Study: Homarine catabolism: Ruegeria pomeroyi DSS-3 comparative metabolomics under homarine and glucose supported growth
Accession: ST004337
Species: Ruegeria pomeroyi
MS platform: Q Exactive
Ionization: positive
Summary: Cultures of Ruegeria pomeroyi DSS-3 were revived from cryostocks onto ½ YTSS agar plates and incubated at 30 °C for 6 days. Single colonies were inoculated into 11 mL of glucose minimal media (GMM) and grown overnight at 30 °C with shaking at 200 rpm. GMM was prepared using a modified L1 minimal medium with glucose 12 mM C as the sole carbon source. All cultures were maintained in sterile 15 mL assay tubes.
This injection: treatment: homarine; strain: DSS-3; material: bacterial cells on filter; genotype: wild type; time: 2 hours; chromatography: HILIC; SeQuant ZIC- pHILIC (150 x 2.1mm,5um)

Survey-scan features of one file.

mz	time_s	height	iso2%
128.954	638	1.2e5	-
201.196	638	3.4e4	-
250.178	639	3.1e4	-
278.903	640	7.6e4	-
261.058	640	4.1e4	-
478.865	640	3.5e4	-
127.074	641	3.2e4	-
60.067	643	2.3e4	-
352.909	644	3.1e4	-
94.046	644	1.8e4	-
365.105	645	6.8e4	-
263.074	645	3.1e4	-
277.139	645	1.8e4	-
84.912	645	1.8e4	-
552.871	646	2.5e4	-
137.984	646	2.0e4	-
62.982	647	5.8e4	-
272.124	647	4.5e4	-
390.094	647	2.6e4	-
235.913	647	1.6e4	-
105.043	648	9.7e4	-
328.091	648	7.1e4	-
147.984	648	2.3e4	-
211.169	648	2.1e4	-
157.029	648	1.6e4	-
152.107	648	1.6e4	-
334.099	649	9.2e4	-
254.001	649	3.6e4	-
84.058	649	2.5e4	-
130.063	649	2.4e4	-
122.027	649	2.4e4	-
330.130	649	2.3e4	-
360.324	649	1.7e4	-
443.107	649	1.7e4	-
232.019	650	1.6e5	-
368.112	650	5.9e4	-
247.993	650	3.3e4	-
441.049	650	1.7e4	-
164.007	650	1.7e4	-
210.037	651	1.8e5	-
242.223	651	3.5e4	-
140.037	651	3.5e4	-
226.011	651	2.2e4	-
226.053	651	1.8e4	-
358.068	651	1.7e4	-
188.055	652	6.6e4	-
114.055	652	3.7e4	-
142.050	652	2.8e4	-
170.045	652	1.8e4	-
308.091	652	1.6e4	-
160.061	653	4.5e4	-
166.065	653	1.7e4	-
419.067	653	1.7e4	-
174.087	654	4.1e4	-
136.062	655	3.9e4	-
140.021	655	1.6e4	-
63.064	656	2.7e4	-
173.129	656	2.5e4	-
509.010	656	1.7e4	-
377.056	657	1.4e5	-
180.121	657	3.2e4	-
210.998	657	2.2e4	-
170.130	657	2.5e4	-
352.058	657	2.4e4	-
137.038	657	2.3e4	-
145.986	658	4.9e4	-
220.133	658	4.1e4	-
396.395	658	3.3e4	-
102.034	658	2.6e4	-
133.076	658	2.4e4	-
252.144	659	6.5e4	-
190.050	659	5.6e4	-
359.091	660	1.2e5	-
331.092	660	6.9e4	-
141.074	660	5.5e4	-
116.107	660	4.0e4	-
148.112	661	2.9e4	-
85.029	662	9.1e4	-
170.056	662	7.7e4	-
208.170	662	3.4e4	-
207.014	663	1.3e5	-
125.071	663	1.3e5	-
193.059	663	7.5e4	-
505.161	663	5.7e4	-
105.045	663	4.9e4	-
172.074	663	4.3e4	-
210.085	663	4.1e4	-
123.945	663	4.1e4	-
112.040	664	1.2e5	-
82.066	664	6.3e4	-
226.778	664	6.2e4	-
543.089	664	6.2e4	-
146.614	664	5.6e4	-
95.086	664	3.9e4	-
337.109	665	2.1e5	-
134.100	665	1.1e5	-
133.061	665	1.1e5	-
247.036	665	7.6e4	-
477.162	665	7.1e4	-
358.164	665	5.7e4	-
60.067	665	3.9e4	-
205.130	666	1.7e5	-
521.107	666	8.8e4	-
107.061	666	8.5e4	-
352.058	666	8.1e4	-
112.112	666	5.3e4	-
155.154	666	5.2e4	-
198.185	666	4.8e4	-
161.129	666	4.7e4	-
226.049	666	4.6e4	-
348.070	667	1.5e5	-
95.013	667	5.1e4	-
97.084	668	4.0e4	-
103.087	668	3.8e4	-
131.047	668	2.0e5	-
149.077	668	4.0e4	-
150.084	668	3.7e4	-
138.088	669	1.9e5	-
141.047	669	6.2e4	-
114.055	669	3.1e4	-
152.101	670	3.6e4	-
357.070	670	3.3e4	-
113.046	670	3.2e4	-
114.067	670	2.7e4	-
84.057	670	2.7e4	-
431.033	671	2.1e5	-
84.064	671	1.5e5	-
453.015	671	1.2e5	-
94.066	671	9.1e4	-
164.101	671	6.4e4	-
220.133	671	3.9e4	-
82.053	671	3.9e4	-
85.077	671	2.7e4	-
134.081	671	2.5e4	-
290.269	671	2.3e4	-
226.159	671	2.3e4	-
120.066	672	8.9e4	-
397.019	672	6.3e4	-
62.983	672	5.0e4	-
356.880	672	3.4e4	-
170.131	672	2.9e4	-
195.122	672	2.7e4	-
96.081	672	1.9e4	-
173.092	673	1.2e5	-
128.954	673	5.1e4	-
217.082	673	4.7e4	-
250.988	673	3.7e4	-
343.296	673	2.7e4	-
72.045	673	1.9e4	-
665.120	674	8.8e4	-
261.121	674	5.1e4	-
278.903	674	3.6e4	-
182.131	674	3.4e4	-
356.077	674	3.0e4	-
138.066	674	2.7e4	-
119.084	674	2.5e4	-
66.035	674	2.3e4	-
233.915	674	2.1e4	-
686.098	675	4.9e4	-
474.997	675	3.6e4	-
117.066	675	3.5e4	-
198.149	675	3.1e4	-
218.936	675	2.5e4	-
226.180	675	2.1e4	-
250.178	675	2.1e4	-
109.102	675	1.9e4	-
136.061	676	7.7e4	-
400.887	676	4.5e4	-
91.055	676	3.2e4	-
244.093	676	2.9e4	-
63.064	676	2.7e4	-
212.053	677	2.0e5	-
162.076	677	7.1e4	-
139.123	677	5.2e4	-
210.037	677	3.2e4	-
132.102	677	2.9e4	-
92.071	677	2.7e4	-
214.006	678	4.5e4	-
193.134	678	2.0e4	-
190.071	679	1.8e5	-
217.107	679	3.8e4	-
221.113	679	3.3e4	-
162.095	679	2.6e4	-
67.042	679	2.3e4	-
272.143	679	2.1e4	-
127.087	680	2.9e4	-
115.095	680	2.8e4	-
119.072	680	2.0e4	-
147.092	681	6.4e4	-
340.081	681	2.9e4	-
215.088	681	2.9e4	-
355.042	681	2.9e4	-
139.092	681	2.0e4	-
93.045	682	4.9e4	-
383.041	682	4.4e4	-
371.003	682	3.0e4	-
258.110	683	6.8e4	-
346.047	683	4.8e4	-
95.025	684	1.5e5	-
150.067	684	6.7e4	-
